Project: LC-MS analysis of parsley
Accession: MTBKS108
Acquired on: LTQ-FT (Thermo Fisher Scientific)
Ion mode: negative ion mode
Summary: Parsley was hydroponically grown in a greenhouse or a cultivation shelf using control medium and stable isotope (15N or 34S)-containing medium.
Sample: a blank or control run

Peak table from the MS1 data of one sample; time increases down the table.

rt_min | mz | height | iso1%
97.48 | 836.4788 | 2.8e3 | -
97.48 | 758.5009 | 2.7e3 | -
97.48 | 613.9234 | 2.6e3 | -
97.48 | 786.4446 | 2.5e3 | -
97.48 | 442.0285 | 1.6e3 | -
97.48 | 409.2962 | 1.1e3 | -
97.48 | 502.3040 | 1.1e3 | -
97.48 | 862.9551 | 9.9e2 | -
97.48 | 381.0616 | 9.4e2 | -
97.48 | 895.9467 | 8.1e2 | -
97.48 | 425.0288 | 7.7e2 | -
97.48 | 1117.7577 | 7.5e2 | -
97.48 | 448.2628 | 7.4e2 | -
97.48 | 447.2240 | 7.2e2 | -
97.48 | 426.2264 | 7.1e2 | -
97.48 | 453.2864 | 7.0e2 | -
97.53 | 520.3414 | 1.6e3 | -
97.53 | 958.9554 | 9.7e2 | -
97.53 | 511.3286 | 7.0e2 | -
97.57 | 736.6867 | 2.7e3 | -
97.57 | 480.4568 | 2.4e3 | -
97.57 | 690.6461 | 2.2e3 | -
97.57 | 442.0189 | 1.4e3 | -
97.57 | 1348.9357 | 1.4e3 | -
97.57 | 1227.7885 | 1.2e3 | -
97.57 | 381.0520 | 9.1e2 | -
97.57 | 641.4642 | 8.4e2 | -
97.57 | 356.4715 | 8.4e2 | -
97.57 | 395.2445 | 8.0e2 | -
97.57 | 1118.8796 | 7.5e2 | -
97.57 | 623.4533 | 7.3e2 | -
97.57 | 353.2702 | 7.1e2 | -
97.62 | 539.3955 | 1.3e3 | -
97.62 | 425.0137 | 8.8e2 | -
97.62 | 633.6197 | 8.7e2 | -
97.62 | 592.5757 | 8.4e2 | -
97.62 | 445.2441 | 7.4e2 | -
97.67 | 765.5556 | 7.7e2 | -
97.67 | 425.0197 | 7.5e2 | -
97.72 | 480.4461 | 2.6e3 | -
97.72 | 690.6338 | 2.3e3 | -
97.72 | 408.2690 | 2.0e3 | -
97.72 | 442.0122 | 1.7e3 | -
97.72 | 781.9545 | 1.2e3 | -
97.72 | 502.2854 | 1.1e3 | -
97.72 | 567.3024 | 8.5e2 | -
97.72 | 277.1448 | 8.3e2 | -
97.77 | 1105.0132 | 2.1e3 | -
97.77 | 356.4621 | 8.6e2 | -
97.77 | 685.4710 | 8.2e2 | -
97.81 | 552.5330 | 1.8e3 | -
97.81 | 381.3016 | 1.2e3 | -
97.81 | 779.5172 | 1.1e3 | -
97.81 | 499.3644 | 9.7e2 | -
97.81 | 381.0577 | 8.6e2 | -
97.86 | 613.4322 | 9.7e2 | -
97.86 | 541.4114 | 9.0e2 | -
97.86 | 533.3890 | 8.9e2 | -
97.86 | 569.3334 | 8.2e2 | -
97.90 | 508.1991 | 1.9e3 | -
97.95 | 552.5098 | 2.1e3 | -
97.95 | 269.2126 | 1.7e3 | -
97.95 | 257.2124 | 9.9e2 | -
97.95 | 468.2351 | 9.2e2 | -
97.95 | 539.3590 | 9.1e2 | -
97.95 | 394.6548 | 8.8e2 | -
97.95 | 537.4896 | 7.8e2 | -
97.95 | 583.3852 | 7.3e2 | -
98.00 | 849.9742 | 2.4e3 | -
98.00 | 602.1707 | 2.2e3 | -
98.00 | 570.1989 | 1.9e3 | -
98.00 | 1118.8832 | 9.2e2 | -
98.00 | 516.7294 | 8.1e2 | -
98.00 | 634.1426 | 8.0e2 | -
98.00 | 385.2960 | 7.0e2 | -
98.04 | 526.1911 | 2.2e3 | -
98.04 | 1381.1928 | 1.7e3 | -
98.04 | 690.6152 | 1.5e3 | -
98.04 | 552.5022 | 1.1e3 | -
98.04 | 812.9568 | 1.0e3 | -
98.04 | 957.1334 | 9.1e2 | -
98.04 | 315.1453 | 8.0e2 | -
98.09 | 539.2713 | 1.2e3 | -
98.09 | 480.4375 | 9.5e2 | -
98.09 | 565.4114 | 8.0e2 | -
98.09 | 523.2756 | 7.0e2 | -
98.14 | 650.0282 | 3.0e3 | -
98.14 | 523.4738 | 1.0e3 | -
98.14 | 685.4536 | 1.0e3 | -
98.14 | 621.5827 | 8.8e2 | -
98.14 | 521.2611 | 8.4e2 | -
98.14 | 541.2517 | 8.0e2 | -
98.19 | 736.7121 | 9.6e2 | -
98.19 | 627.4118 | 9.1e2 | -
98.19 | 405.2869 | 8.7e2 | -
98.19 | 368.2811 | 8.4e2 | -
98.23 | 613.8928 | 2.2e3 | -
98.23 | 408.2689 | 2.0e3 | -
98.23 | 908.9609 | 1.2e3 | -
98.23 | 451.3432 | 1.0e3 | -
98.23 | 409.2692 | 9.6e2 | -
98.23 | 339.2363 | 7.1e2 | -
98.23 | 381.0412 | 7.1e2 | -
98.23 | 675.3608 | 7.0e2 | -
98.28 | 539.4184 | 1.1e3 | -
98.28 | 653.4276 | 9.5e2 | -
98.28 | 499.3649 | 8.5e2 | -
98.28 | 862.9542 | 8.2e2 | -
98.33 | 480.4594 | 3.0e3 | -
98.33 | 613.9183 | 2.7e3 | -
98.33 | 1381.2539 | 2.7e3 | -
98.33 | 552.5262 | 2.0e3 | -
98.33 | 442.0237 | 1.7e3 | -
98.33 | 409.2821 | 1.5e3 | -
98.33 | 502.2992 | 1.4e3 | -
98.33 | 920.8569 | 1.3e3 | -
98.33 | 356.4688 | 1.1e3 | -
98.33 | 793.5127 | 1.1e3 | -
98.33 | 449.9449 | 8.6e2 | -
98.33 | 489.2708 | 7.9e2 | -
98.33 | 453.3957 | 7.9e2 | -
98.33 | 399.2756 | 7.9e2 | -
98.33 | 637.5417 | 7.6e2 | -
98.37 | 743.5058 | 1.3e3 | -
98.37 | 513.3228 | 1.2e3 | -
98.37 | 1227.7933 | 1.2e3 | -
98.37 | 613.3963 | 9.6e2 | -
98.37 | 295.2281 | 7.7e2 | -
98.37 | 611.6097 | 7.6e2 | -
98.37 | 617.3183 | 7.4e2 | -
98.37 | 345.1558 | 7.2e2 | -
98.42 | 581.6118 | 3.1e3 | -
98.42 | 526.2199 | 2.5e3 | -
98.42 | 480.4638 | 2.1e3 | -
98.42 | 690.6549 | 2.1e3 | -
98.42 | 411.3482 | 9.5e2 | -
98.42 | 409.2874 | 9.4e2 | -
98.42 | 537.3799 | 9.3e2 | -
98.42 | 495.3696 | 8.2e2 | -
98.47 | 611.4531 | 8.1e2 | -
98.47 | 623.4536 | 7.7e2 | -
98.52 | 480.4521 | 2.7e3 | -
98.52 | 442.0173 | 1.7e3 | -
98.52 | 523.4011 | 9.2e2 | -
98.52 | 557.3339 | 8.9e2 | -
98.52 | 1117.7574 | 8.4e2 | -
98.52 | 469.3904 | 7.2e2 | -
98.52 | 521.2213 | 7.0e2 | -
98.56 | 545.2101 | 1.1e3 | -
98.56 | 579.4266 | 7.2e2 | -
98.61 | 953.3052 | 1.1e3 | -
98.61 | 520.0909 | 9.0e2 | -
98.61 | 381.3379 | 8.1e2 | -
98.61 | 403.1978 | 7.9e2 | -
98.61 | 423.3850 | 7.2e2 | -
98.61 | 509.4220 | 7.0e2 | -
98.66 | 613.9075 | 2.9e3 | -
98.66 | 271.2281 | 2.0e3 | -
98.66 | 553.3753 | 1.1e3 | -
98.66 | 603.3395 | 8.1e2 | -
98.70 | 427.3432 | 2.2e3 | -
98.70 | 407.1926 | 7.8e2 | -
98.75 | 850.0100 | 2.1e3 | -
98.75 | 749.4286 | 1.1e3 | -
98.75 | 397.2964 | 9.6e2 | -
98.75 | 599.4168 | 9.4e2 | -
98.75 | 523.3644 | 8.7e2 | -
98.75 | 683.4378 | 8.7e2 | -
98.79 | 1381.2254 | 3.2e3 | -
98.79 | 789.2933 | 1.7e3 | -
98.79 | 394.6529 | 1.1e3 | -
98.79 | 259.1191 | 9.8e2 | -
98.79 | 669.4225 | 9.0e2 | -
98.79 | 625.4326 | 9.0e2 | -
98.79 | 553.4115 | 8.7e2 | -
98.79 | 697.4888 | 8.4e2 | -
98.79 | 602.1700 | 7.5e2 | -
98.84 | 408.2688 | 2.8e3 | -
98.84 | 526.1841 | 2.4e3 | -
98.84 | 271.2284 | 2.4e3 | -
98.84 | 736.6523 | 2.0e3 | -
98.84 | 429.2864 | 1.1e3 | -
98.84 | 519.9658 | 1.0e3 | -
98.84 | 565.5208 | 1.0e3 | -
98.84 | 428.3465 | 9.8e2 | -
98.84 | 311.2229 | 9.5e2 | -
98.84 | 465.4318 | 9.0e2 | -
98.84 | 339.2367 | 8.0e2 | -
98.84 | 699.5059 | 7.9e2 | -
98.84 | 453.3226 | 7.8e2 | -
98.84 | 503.2499 | 7.7e2 | -
98.84 | 1035.8385 | 7.7e2 | -
98.84 | 931.9445 | 7.2e2 | -
98.88 | 409.2693 | 2.0e3 | -
98.88 | 1227.7661 | 1.9e3 | -
98.88 | 502.2856 | 1.1e3 | -
98.88 | 743.4682 | 9.5e2 | -
98.88 | 327.2544 | 9.2e2 | -
98.88 | 677.6096 | 8.7e2 | -
98.88 | 334.8590 | 7.6e2 | -
98.88 | 950.9478 | 7.3e2 | -
98.93 | 613.8869 | 2.8e3 | -
98.93 | 480.4377 | 2.5e3 | -
98.93 | 849.9886 | 2.1e3 | -
98.93 | 552.5006 | 2.1e3 | -
98.93 | 480.4294 | 1.7e3 | -
98.93 | 409.2579 | 1.3e3 | -
98.93 | 409.3326 | 1.1e3 | -
98.93 | 426.2265 | 9.5e2 | -
98.93 | 391.1980 | 9.0e2 | -
98.93 | 381.0402 | 9.0e2 | -
98.93 | 957.1381 | 9.0e2 | -
98.93 | 315.1453 | 8.5e2 | -
98.93 | 579.3026 | 7.9e2 | -
98.93 | 403.1976 | 7.6e2 | -
98.93 | 383.3173 | 7.1e2 | -
98.98 | 442.0038 | 1.9e3 | -
98.98 | 681.4513 | 1.3e3 | -
98.98 | 960.9702 | 1.2e3 | -
98.98 | 831.9504 | 1.0e3 | -
98.98 | 613.3074 | 1.0e3 | -
98.98 | 448.2633 | 1.0e3 | -
98.98 | 745.5477 | 9.9e2 | -
98.98 | 1026.9434 | 8.6e2 | -
98.98 | 795.4782 | 8.0e2 | -
98.98 | 245.1035 | 7.0e2 | -
99.02 | 339.2903 | 1.1e3 | -
99.02 | 837.4799 | 1.0e3 | -
99.02 | 326.1880 | 8.8e2 | -
99.02 | 389.1824 | 7.7e2 | -
99.02 | 459.2240 | 7.6e2 | -
99.07 | 297.2072 | 7.9e2 | -
99.07 | 605.1766 | 7.6e2 | -
99.11 | 341.2701 | 1.7e3 | -
99.11 | 1034.8431 | 1.3e3 | -
99.11 | 633.6196 | 1.3e3 | -
99.11 | 561.2924 | 1.1e3 | -
99.11 | 447.2240 | 1.1e3 | -
99.11 | 543.3902 | 9.0e2 | -
99.16 | 379.3221 | 1.7e3 | -
99.16 | 468.2354 | 1.2e3 | -
99.16 | 443.3022 | 7.6e2 | -
99.16 | 601.4333 | 7.4e2 | -
99.20 | 1004.5428 | 2.1e3 | -
99.20 | 1348.9369 | 1.9e3 | -
99.20 | 396.3204 | 1.1e3 | -
99.20 | 405.2865 | 1.1e3 | -
99.20 | 539.3594 | 9.4e2 | -
99.20 | 439.3068 | 9.1e2 | -
99.20 | 207.0516 | 8.8e2 | -
99.20 | 445.2086 | 8.7e2 | -
99.20 | 635.5621 | 7.5e2 | -
99.25 | 613.8765 | 1.6e3 | -
99.25 | 455.3382 | 1.0e3 | -
99.25 | 341.2339 | 9.6e2 | -
99.25 | 593.3551 | 9.4e2 | -
99.25 | 279.2330 | 9.0e2 | -
99.25 | 523.3649 | 8.7e2 | -
99.30 | 606.4862 | 1.9e3 | -
99.30 | 277.1448 | 1.2e3 | -
99.30 | 465.3587 | 1.0e3 | -
99.30 | 427.3068 | 9.5e2 | -
99.30 | 257.1034 | 7.3e2 | -
99.30 | 345.1559 | 7.2e2 | -
99.30 | 455.3749 | 7.0e2 | -
99.34 | 429.2137 | 2.8e3 | -
99.34 | 480.4659 | 1.5e3 | -
99.34 | 353.2701 | 1.3e3 | -
99.34 | 502.2974 | 1.2e3 | -
99.34 | 520.3352 | 1.1e3 | -
99.34 | 785.5048 | 1.0e3 | -
99.34 | 551.5053 | 8.0e2 | -
99.39 | 1094.9311 | 1.2e3 | -
99.39 | 706.4535 | 1.1e3 | -
99.39 | 679.5882 | 9.8e2 | -
99.39 | 509.3485 | 8.0e2 | -
99.43 | 613.9158 | 3.2e3 | -
99.43 | 480.4591 | 3.1e3 | -
99.43 | 408.2689 | 2.9e3 | -
99.43 | 552.5303 | 2.7e3 | -
99.43 | 581.6152 | 2.0e3 | -
99.43 | 442.0202 | 2.0e3 | -
99.43 | 442.0256 | 1.9e3 | -
99.43 | 409.2830 | 1.6e3 | -
99.43 | 557.3337 | 1.4e3 | -
99.43 | 539.2716 | 1.4e3 | -
99.43 | 613.9255 | 1.3e3 | -
99.43 | 482.4272 | 1.3e3 | -
99.43 | 517.5976 | 1.2e3 | -
99.43 | 537.3803 | 1.1e3 | -
99.43 | 409.2885 | 9.6e2 | -
99.43 | 717.5868 | 9.4e2 | -
99.43 | 735.6141 | 9.2e2 | -
99.43 | 441.2859 | 7.8e2 | -
99.43 | 273.0981 | 7.8e2 | -
99.43 | 743.4664 | 7.6e2 | -
99.48 | 850.0182 | 2.3e3 | -
99.48 | 442.0108 | 2.0e3 | -
99.48 | 526.2257 | 1.8e3 | -
99.48 | 537.4168 | 1.0e3 | -
99.48 | 334.8608 | 9.5e2 | -
99.48 | 499.3281 | 8.0e2 | -
99.48 | 327.2181 | 8.0e2 | -
99.48 | 690.5775 | 8.0e2 | -
99.48 | 403.3068 | 7.8e2 | -
99.52 | 736.6878 | 3.3e3 | -
99.52 | 552.5203 | 2.7e3 | -
99.52 | 1004.5584 | 2.1e3 | -
99.52 | 1112.0323 | 1.2e3 | -
99.52 | 715.6109 | 9.9e2 | -
99.52 | 409.2962 | 9.8e2 | -
99.52 | 555.4268 | 9.1e2 | -
99.52 | 415.2339 | 7.5e2 | -
99.57 | 381.0530 | 1.2e3 | -
99.57 | 1080.7655 | 1.1e3 | -
99.57 | 740.5245 | 1.1e3 | -
99.57 | 285.2075 | 1.0e3 | -
99.57 | 464.2770 | 9.9e2 | -
99.57 | 373.1871 | 9.6e2 | -
99.57 | 665.6093 | 9.4e2 | -
99.57 | 635.5985 | 9.4e2 | -
99.57 | 579.5001 | 7.6e2 | -
99.57 | 627.4105 | 7.2e2 | -
99.61 | 594.4859 | 1.6e3 | -
99.61 | 520.0902 | 1.1e3 | -
99.61 | 461.2394 | 1.1e3 | -
99.61 | 717.5989 | 9.1e2 | -
99.61 | 831.9516 | 8.5e2 | -
99.66 | 677.5723 | 7.8e2 | -
99.70 | 1227.7855 | 1.9e3 | -
99.70 | 611.6108 | 1.0e3 | -
99.70 | 563.3075 | 8.3e2 | -
99.70 | 285.2441 | 7.1e2 | -
99.75 | 1104.9827 | 2.3e3 | -
99.75 | 789.2848 | 1.6e3 | -
99.75 | 394.6509 | 7.9e2 | -
99.79 | 1381.2166 | 3.1e3 | -
99.79 | 679.5881 | 1.3e3 | -
99.79 | 502.2821 | 1.2e3 | -
99.79 | 271.1191 | 8.9e2 | -
99.79 | 273.1347 | 8.7e2 | -
99.79 | 299.1504 | 8.7e2 | -
99.79 | 782.5012 | 8.6e2 | -
99.84 | 837.4819 | 1.1e3 | -
99.84 | 311.2229 | 9.3e2 | -
99.84 | 557.2979 | 9.0e2 | -
99.89 | 511.3644 | 1.3e3 | -
99.89 | 469.3900 | 1.2e3 | -
99.89 | 621.5470 | 1.1e3 | -
99.89 | 381.3377 | 1.1e3 | -
99.89 | 527.1997 | 1.0e3 | -
99.89 | 409.3322 | 9.7e2 | -
99.89 | 423.3848 | 9.1e2 | -
99.93 | 425.0105 | 1.1e3 | -
99.93 | 567.3026 | 9.4e2 | -
99.93 | 743.4666 | 7.7e2 | -
99.98 | 690.6156 | 2.9e3 | -
99.98 | 437.3277 | 1.1e3 | -
99.98 | 468.2354 | 1.1e3 | -
99.98 | 1194.9241 | 1.1e3 | -
100.02 | 552.5148 | 2.9e3 | -
100.02 | 295.2281 | 1.4e3 | -
100.02 | 426.2266 | 1.4e3 | -
100.06 | 408.2684 | 3.0e3 | -
100.06 | 641.3833 | 2.4e3 | -
100.06 | 465.4317 | 1.4e3 | -
100.06 | 669.4591 | 1.2e3 | -
100.11 | 675.3883 | 2.8e3 | -
100.11 | 635.3571 | 2.3e3 | -
100.11 | 453.3225 | 1.2e3 | -
100.15 | 495.4420 | 1.5e3 | -
100.15 | 313.2388 | 1.4e3 | -
100.19 | 369.3015 | 2.7e3 | -
100.19 | 495.3700 | 1.9e3 | -
100.19 | 649.5421 | 1.5e3 | -
100.19 | 523.2763 | 1.5e3 | -
100.19 | 683.4368 | 1.4e3 | -
100.19 | 527.3225 | 1.3e3 | -
100.19 | 474.2861 | 1.2e3 | -
100.23 | 1008.9533 | 3.0e3 | -
100.23 | 576.9733 | 2.5e3 | -
100.23 | 758.5021 | 2.4e3 | -
100.23 | 492.9708 | 2.3e3 | -
100.23 | 273.1348 | 2.1e3 | -
100.23 | 356.4599 | 1.8e3 | -
100.23 | 592.5759 | 1.8e3 | -
100.23 | 601.3524 | 1.7e3 | -
100.23 | 653.4262 | 1.5e3 | -
100.23 | 329.1608 | 1.5e3 | -
100.28 | 958.9562 | 2.7e3 | -
100.28 | 397.2965 | 2.3e3 | -
100.28 | 537.4895 | 2.0e3 | -
100.28 | 1033.8433 | 1.9e3 | -
100.28 | 657.4582 | 1.9e3 | -
100.28 | 623.5629 | 1.8e3 | -
100.28 | 663.5928 | 1.8e3 | -
100.28 | 548.1941 | 1.7e3 | -
100.28 | 541.2511 | 1.6e3 | -
100.32 | 502.2873 | 2.7e3 | -
100.32 | 789.3098 | 2.7e3 | -
